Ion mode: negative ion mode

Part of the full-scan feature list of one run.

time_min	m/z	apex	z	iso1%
14.25	485.285	2.1e1	-	-
14.28	117.928	1.8e1	-	-
14.35	159.894	1.8e1	-	-
14.37	117.926	2.1e1	-	-
14.37	713.193	1.6e1	-	-
14.44	164.893	2.4e1	-	-
14.45	144.888	2.2e1	-	-
14.47	160.890	2.4e1	-	-
14.52	655.418	3.4e1	-	-
14.52	925.230	2.2e1	-	-
14.54	713.173	1.6e1	-	-
14.56	161.895	1.7e1	-	-
14.57	200.894	3.4e1	-	-
14.59	156.894	1.8e1	-	-
14.64	162.895	3.5e1	-	-
14.64	112.985	2.1e1	-	-
14.64	134.896	1.8e1	-	-
14.71	199.850	1.6e1	-	-
14.71	178.842	1.6e1	-	-
14.74	146.901	1.8e1	-	-
14.78	160.896	2.9e1	-	-
14.78	134.892	1.8e1	-	-
14.81	242.862	1.7e1	-	-
14.83	736.493	5.4e1	-	-
14.86	134.897	1.7e1	-	-
14.88	737.496	2.6e1	-	-
14.88	164.892	2.0e1	-	-
14.88	198.895	1.8e1	-	-
14.91	240.867	1.8e1	-	-
14.93	117.930	3.0e1	-	-
14.95	736.498	6.1e1	-	-
15.02	260.822	1.8e1	-	-
15.03	158.892	2.3e1	-	-
15.08	485.280	2.7e1	1	41
15.10	100.970	3.0e1	-	-
15.10	925.223	2.0e1	-	-
15.12	737.501	3.7e1	-	-
15.12	134.892	1.7e1	-	-
15.12	143.898	1.6e1	-	-
15.15	114.935	1.9e1	-	-
15.17	158.897	2.8e1	-	-
15.19	164.895	2.8e1	-	-
15.19	262.822	2.2e1	-	-
15.19	199.853	1.9e1	-	-
15.20	925.241	2.9e1	-	-
15.20	637.150	1.6e1	-	-
15.24	146.898	2.5e1	-	-
15.25	159.894	4.4e1	-	-
15.25	156.895	3.6e1	-	-
15.27	116.927	2.1e2	-	-
15.27	736.491	5.3e1	-	-
15.27	160.894	3.9e1	-	-
15.27	161.895	3.3e1	-	-
15.29	169.878	2.2e1	-	-
15.30	161.893	3.2e1	-	-
15.30	457.318	2.6e1	1	35
15.30	140.900	1.8e1	-	-
15.32	144.898	2.3e1	-	-
15.37	713.187	3.2e1	-	-
15.37	169.881	3.1e1	-	-
15.37	240.870	1.6e1	-	-
15.39	144.892	2.3e1	-	-
15.39	325.192	2.1e1	-	-
15.41	162.894	5.5e1	-	-
15.42	146.898	2.8e1	-	-
15.47	737.493	2.5e1	-	-
15.51	134.895	2.7e1	-	-
15.51	485.286	2.6e1	-	-
15.51	199.849	2.1e1	-	-
15.53	176.851	1.9e1	-	-
15.54	144.897	1.9e1	-	-
15.56	713.179	3.9e1	-	-
15.56	142.893	2.2e1	-	-
15.59	325.182	2.1e1	-	-
15.61	737.509	2.4e1	-	-
15.63	925.233	3.8e1	-	-
15.63	144.890	2.7e1	-	-
15.63	101.933	2.4e1	-	-
15.66	713.187	4.0e1	-	-
15.66	158.893	2.6e1	-	-
15.68	926.243	3.0e1	-	-
15.70	160.892	3.2e1	-	-
15.73	140.901	1.6e1	-	-
15.76	143.899	1.8e1	-	-
15.78	113.925	1.8e1	-	-
15.78	613.394	1.7e1	-	-
15.87	176.848	2.1e1	-	-
15.92	160.892	3.2e1	-	-
15.92	156.894	2.5e1	-	-
15.92	325.188	2.3e1	-	-
15.92	167.880	1.8e1	-	-
15.95	178.841	3.0e1	-	-
15.95	425.361	1.7e1	-	-
15.97	925.237	3.6e1	-	-
15.97	293.184	1.6e1	-	-
16.00	160.894	3.3e1	-	-
16.02	713.183	3.9e1	1	72
16.04	926.224	2.4e1	-	-
16.05	134.894	2.9e1	-	-
16.10	325.186	2.3e1	-	-
16.12	182.989	1.6e1	-	-
16.15	201.860	1.9e1	-	-
16.19	158.894	1.6e1	-	-
16.26	117.926	4.5e1	-	-
16.26	234.820	2.8e1	-	-
16.26	216.850	1.6e1	-	-
16.32	134.897	2.9e1	-	-
16.34	178.848	2.3e1	-	-
16.34	159.896	1.8e1	-	-
16.43	176.848	1.6e1	-	-
16.44	113.928	2.9e1	-	-
16.46	926.245	2.3e1	-	-
16.46	180.846	1.7e1	-	-
16.48	198.864	1.9e1	-	-
16.48	118.928	1.6e1	-	-
16.51	117.926	4.1e1	-	-
16.51	144.886	1.8e1	-	-
16.51	485.292	1.8e1	-	-
16.53	926.229	1.9e1	-	-
16.56	134.894	2.1e1	-	-
16.58	293.177	1.6e1	-	-
16.60	713.190	2.5e1	-	-
16.60	184.862	2.2e1	-	-
16.61	100.934	1.9e2	-	-
16.63	201.859	2.6e1	-	-
16.65	293.173	1.7e1	-	-
16.67	384.710	2.2e1	-	-
16.67	216.852	2.1e1	-	-
16.68	182.988	3.1e1	-	-
16.68	178.846	1.8e1	-	-
16.73	162.893	2.1e1	-	-
16.75	117.925	4.3e1	-	-
16.82	485.283	2.0e1	-	-
16.82	926.233	1.9e1	-	-
16.82	144.887	1.8e1	-	-
16.82	299.776	1.6e1	-	-
16.87	176.844	1.7e1	-	-
16.92	135.901	1.6e1	-	-
16.99	144.883	2.1e1	-	-
17.00	117.925	3.9e1	-	-
17.00	925.235	2.9e1	-	-
17.06	101.934	3.3e1	-	-
17.06	485.283	3.2e1	-	-
17.06	384.709	1.6e1	-	-
17.07	397.229	2.0e1	-	-
17.07	178.844	1.7e1	-	-
17.07	714.178	1.7e1	-	-
17.11	200.858	9.5e1	-	-
17.12	115.919	3.3e2	-	-
17.14	199.852	5.5e1	-	-
17.14	184.866	2.0e1	-	-
17.16	113.927	3.1e1	-	-
17.18	134.895	1.7e1	-	-
17.19	384.717	2.2e1	-	-
17.21	325.187	2.1e1	-	-
17.23	182.991	3.2e1	-	-
17.24	637.151	1.7e1	-	-
17.29	925.230	3.9e1	-	-
17.29	325.184	1.9e1	-	-
17.38	714.179	1.7e1	-	-
17.40	925.238	2.9e1	1	79
17.40	294.181	1.6e1	-	-
17.41	713.188	2.5e1	-	-
17.41	681.536	1.7e1	-	-
17.43	144.886	1.8e1	-	-
17.45	925.224	3.7e1	-	-
17.46	178.845	2.0e1	-	-
17.48	113.928	2.5e1	-	-
17.52	667.511	1.9e1	-	-
17.53	182.988	3.1e1	-	-
17.53	142.888	1.6e1	-	-
17.55	293.181	6.3e1	-	-
17.55	926.235	2.9e1	-	-
17.57	713.180	2.4e1	-	-
17.57	383.713	1.6e1	-	-
17.58	199.853	2.8e1	-	-
17.62	485.285	4.0e1	-	-
17.62	325.182	2.1e1	-	-
17.63	169.876	3.3e1	-	-
17.63	167.877	2.6e1	-	-
17.63	117.923	2.6e1	-	-
17.63	144.883	2.2e1	-	-
17.65	302.787	1.8e1	-	-
17.70	169.878	2.7e1	-	-
17.72	160.910	7.5e1	-	-
17.72	158.912	7.1e1	-	-
17.72	452.927	3.7e1	-	-
17.72	180.974	3.4e1	-	-
17.74	112.986	1.6e2	-	-
17.74	248.961	8.3e1	-	-
17.74	129.977	2.4e1	-	-
17.74	604.868	2.0e1	-	-
17.75	144.925	2.3e1	-	-
17.82	164.891	8.4e1	-	-
17.82	422.786	4.5e1	-	-
17.84	505.720	2.3e1	-	-
17.87	533.702	3.3e1	-	-
17.87	122.970	2.2e1	-	-
17.87	136.910	2.0e1	-	-
17.89	755.555	2.6e1	-	-
17.89	713.584	2.0e1	-	-
17.91	388.795	1.7e1	-	-
17.92	102.949	9.2e1	-	-
17.92	391.790	4.3e1	-	-
17.92	648.635	2.3e1	-	-
17.92	375.789	2.2e1	-	-
17.92	753.556	1.9e1	-	-
17.92	810.488	1.6e1	-	-
17.94	103.921	4.3e1	-	-
17.94	537.719	3.9e1	-	-
17.94	611.713	3.0e1	-	-
17.96	146.938	1.1e2	-	-
17.96	307.856	1.0e2	-	-
17.96	570.708	5.4e1	-	-
17.96	336.860	4.5e1	-	-
17.96	218.867	4.5e1	-	-
17.96	654.636	3.5e1	-	-
17.96	274.857	2.8e1	-	-
17.96	687.644	2.6e1	-	-
17.96	683.633	2.5e1	-	-
17.96	710.567	1.9e1	-	-
17.97	352.854	1.6e2	1	11
17.97	190.929	9.3e1	-	-
17.97	424.777	5.7e1	-	-
17.97	541.717	5.1e1	-	-
17.97	453.782	4.6e1	-	-
17.97	395.782	4.3e1	-	-
17.97	615.705	4.0e1	-	-
17.97	173.873	3.6e1	-	-
17.97	408.803	2.0e1	-	-
17.99	642.617	4.7e1	-	-
17.99	100.971	3.4e1	-	-
17.99	870.459	1.9e1	-	-
18.01	496.714	5.1e1	-	-
18.01	495.697	1.6e1	-	-
18.01	847.515	1.6e1	-	-
18.03	336.789	3.2e1	-	-
18.03	231.818	1.6e1	-	-
18.04	140.901	2.5e1	-	-
18.06	161.894	7.4e1	-	-
18.06	568.647	3.4e1	-	-
18.06	262.858	3.2e1	-	-
18.06	641.596	3.1e1	-	-
18.06	753.539	2.2e1	-	-
18.06	142.896	2.1e1	-	-
18.08	306.782	5.4e1	-	-
18.08	143.899	4.1e1	-	-
18.08	566.640	3.9e1	-	-
18.08	144.898	3.3e1	-	-
18.08	215.830	2.8e1	-	-
18.08	214.826	2.4e1	-	-
18.08	188.887	2.2e1	-	-
18.08	565.637	2.2e1	-	-
18.08	404.711	2.1e1	-	-
18.08	563.630	1.9e1	-	-
18.09	159.894	8.2e1	-	-
18.09	362.721	3.5e1	-	-
18.09	310.793	3.2e1	-	-
18.09	357.714	3.1e1	-	-
18.09	363.722	2.7e1	-	-
18.09	406.702	2.3e1	-	-
18.09	639.569	2.2e1	-	-
18.11	306.787	6.9e1	-	-
18.11	304.785	6.5e1	-	-
18.11	308.782	5.5e1	-	-
18.11	360.720	4.0e1	-	-
18.11	361.718	3.8e1	-	-
18.11	421.741	3.2e1	-	-
18.11	217.824	2.7e1	-	-
18.11	260.825	2.0e1	-	-
18.11	246.810	1.9e1	-	-
18.11	545.612	1.9e1	-	-
18.11	454.677	1.8e1	-	-
18.11	391.700	1.7e1	-	-
18.11	365.724	1.7e1	-	-
18.13	450.683	3.6e1	-	-
18.13	359.716	3.4e1	-	-
18.13	247.811	2.5e1	-	-
18.13	332.755	2.1e1	-	-
18.13	212.835	1.9e1	-	-
18.13	322.756	1.8e1	-	-
18.13	400.706	1.6e1	-	-
18.14	146.898	5.2e1	-	-
18.14	358.721	3.1e1	-	-
18.14	145.897	2.5e1	-	-
18.16	302.785	7.0e1	-	-
18.16	305.784	5.7e1	-	-
18.16	158.892	5.4e1	-	-
18.16	307.792	5.1e1	-	-
18.16	447.678	3.1e1	-	-
18.16	215.827	3.0e1	-	-
18.16	298.794	2.8e1	-	-
18.16	333.771	2.3e1	-	-
18.18	310.785	3.8e1	-	-
18.18	249.816	2.0e1	-	-
18.18	402.709	1.7e1	-	-
18.18	401.705	1.7e1	-	-
18.18	594.574	1.6e1	-	-
18.20	307.788	3.9e1	-	-
18.20	524.627	2.0e1	-	-
18.20	354.718	1.9e1	-	-
18.21	362.715	3.0e1	-	-
18.23	300.788	4.2e1	-	-
18.23	301.786	3.0e1	-	-
18.23	363.714	2.9e1	-	-
18.23	405.706	2.0e1	-	-
18.23	529.691	1.7e1	-	-
18.25	357.715	2.3e1	-	-
18.30	148.900	1.9e1	-	-
18.33	146.900	3.9e1	-	-
18.35	216.829	1.7e1	-	-
18.37	308.785	4.9e1	-	-
18.42	146.940	2.1e1	-	-
18.45	306.787	4.8e1	-	-
18.45	444.697	1.6e1	-	-
18.48	303.785	3.1e1	-	-
18.50	142.897	2.4e1	-	-
18.50	137.008	1.6e1	-	-
18.52	301.790	2.1e1	-	-
18.55	307.790	2.9e1	-	-
18.57	248.941	4.6e1	-	-
18.59	144.899	2.8e1	-	-
18.59	247.938	2.0e1	-	-
18.60	304.780	4.0e1	-	-
18.62	218.832	1.8e1	-	-
18.65	299.788	2.3e1	-	-
18.65	137.008	1.6e1	-	-
18.67	250.943	4.1e1	-	-
18.67	144.896	2.3e1	-	-
18.69	102.951	1.7e1	-	-
18.71	310.785	2.9e1	-	-
18.71	303.786	2.5e1	-	-
18.72	307.792	4.3e1	-	-
18.74	300.784	2.3e1	-	-
18.76	308.783	3.9e1	-	-
18.76	306.786	3.5e1	-	-
18.76	362.718	1.6e1	-	-
18.77	302.782	3.8e1	-	-
18.79	159.894	6.2e1	-	-
18.81	304.785	4.1e1	-	-
18.82	303.788	2.0e1	-	-
18.89	246.937	3.4e1	-	-
18.93	247.941	2.4e1	-	-
18.96	140.901	1.9e1	-	-
18.98	158.896	3.9e1	-	-
18.99	248.940	3.9e1	-	-
18.99	308.783	2.4e1	-	-
19.06	300.788	2.0e1	-	-
19.08	310.783	1.7e1	-	-
19.10	306.789	3.3e1	-	-
19.10	305.787	3.3e1	-	-
19.10	363.728	1.6e1	-	-
19.18	305.781	2.7e1	-	-
19.22	250.943	4.3e1	-	-
19.22	302.791	3.2e1	-	-
19.23	248.938	3.8e1	-	-
19.23	144.897	2.1e1	-	-
19.25	303.785	1.8e1	-	-
19.27	247.940	2.4e1	-	-
19.35	140.901	1.9e1	-	-
